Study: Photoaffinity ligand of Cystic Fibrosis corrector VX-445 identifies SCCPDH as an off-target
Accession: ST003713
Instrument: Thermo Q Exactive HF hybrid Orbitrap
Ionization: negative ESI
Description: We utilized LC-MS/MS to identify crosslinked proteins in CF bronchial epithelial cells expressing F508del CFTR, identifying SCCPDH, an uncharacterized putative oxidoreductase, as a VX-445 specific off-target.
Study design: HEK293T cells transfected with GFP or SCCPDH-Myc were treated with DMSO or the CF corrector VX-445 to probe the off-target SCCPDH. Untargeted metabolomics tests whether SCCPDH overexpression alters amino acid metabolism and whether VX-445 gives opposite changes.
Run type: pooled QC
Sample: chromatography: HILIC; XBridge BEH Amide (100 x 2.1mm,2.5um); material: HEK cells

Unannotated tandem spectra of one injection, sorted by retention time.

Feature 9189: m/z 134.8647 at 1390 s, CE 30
66.737|32 / 74.939|29
134.865|999

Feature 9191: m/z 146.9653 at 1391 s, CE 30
59.078|70 / 61.988|999
102.949|138 / 111.116|57

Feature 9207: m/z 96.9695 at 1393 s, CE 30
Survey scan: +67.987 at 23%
78.959|999 / 96.970|95

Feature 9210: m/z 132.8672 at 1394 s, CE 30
57.175|37 / 97.752|36
109.315|43 / 130.458|43
132.867|999

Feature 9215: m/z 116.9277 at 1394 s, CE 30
99.926|235 / 116.928|999

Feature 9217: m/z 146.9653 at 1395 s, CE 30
57.035|66 / 61.988|999
97.894|83 / 102.949|94

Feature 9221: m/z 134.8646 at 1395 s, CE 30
57.924|34 / 69.003|35
77.081|37 / 134.865|999

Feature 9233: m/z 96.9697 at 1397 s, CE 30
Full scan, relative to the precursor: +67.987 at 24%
78.959|999 / 96.970|101

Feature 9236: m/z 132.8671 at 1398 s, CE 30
54.285|30 / 70.370|37
132.867|999

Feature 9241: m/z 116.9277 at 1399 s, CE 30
67.957|42 / 99.926|245
108.003|42 / 116.928|999

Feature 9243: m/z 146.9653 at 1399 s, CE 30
61.988|999 / 86.922|60
102.948|99 / 105.927|48

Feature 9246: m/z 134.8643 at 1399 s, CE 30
62.452|26 / 66.753|24
77.557|29 / 86.542|25
97.488|27 / 99.463|28
119.084|28 / 134.865|999

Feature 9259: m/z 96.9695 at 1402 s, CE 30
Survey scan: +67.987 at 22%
78.959|999 / 96.969|100

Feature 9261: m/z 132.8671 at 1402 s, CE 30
52.157|33 / 55.714|29
70.840|35 / 132.867|999

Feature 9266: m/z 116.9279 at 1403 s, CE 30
52.963|34 / 88.864|36
99.926|231 / 116.928|999

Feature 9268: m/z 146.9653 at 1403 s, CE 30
52.839|70 / 61.988|999
62.522|58 / 66.518|65
68.746|57 / 133.440|63

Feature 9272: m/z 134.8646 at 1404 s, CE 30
61.326|33 / 65.352|31
65.711|32 / 134.865|999

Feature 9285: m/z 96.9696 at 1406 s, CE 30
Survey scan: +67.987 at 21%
78.959|999 / 96.970|105

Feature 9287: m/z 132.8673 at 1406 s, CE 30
51.409|37 / 64.898|36
110.358|33 / 118.649|30
132.867|999

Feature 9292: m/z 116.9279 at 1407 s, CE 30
50.674|39 / 75.404|37
83.232|33 / 99.926|336
113.799|35 / 116.928|999

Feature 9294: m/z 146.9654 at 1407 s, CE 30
61.988|999 / 62.932|63
68.996|91 / 126.943|69

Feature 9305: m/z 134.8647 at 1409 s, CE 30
93.899|32 / 130.841|32
134.865|999

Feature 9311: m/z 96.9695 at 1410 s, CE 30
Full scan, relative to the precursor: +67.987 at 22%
78.959|999 / 96.970|112

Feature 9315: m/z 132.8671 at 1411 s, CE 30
50.449|34 / 101.305|37
107.001|34 / 132.867|999

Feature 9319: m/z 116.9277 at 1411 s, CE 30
97.986|37 / 99.926|280
116.928|999

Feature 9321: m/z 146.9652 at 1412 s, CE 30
50.813|69 / 54.530|67
61.988|999 / 102.948|78

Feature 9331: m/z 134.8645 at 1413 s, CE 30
51.708|30 / 51.826|28
52.219|33 / 60.358|30
64.662|29 / 65.999|36
75.912|33 / 80.176|34
134.865|999

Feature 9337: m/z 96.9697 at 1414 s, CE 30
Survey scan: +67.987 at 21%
78.959|999 / 96.970|103

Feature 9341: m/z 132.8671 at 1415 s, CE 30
54.373|35 / 60.331|37
103.491|35 / 132.867|999

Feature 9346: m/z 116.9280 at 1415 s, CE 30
51.156|42 / 52.753|35
61.369|31 / 66.997|33
72.245|32 / 75.155|33
99.926|268 / 115.383|37
116.928|999
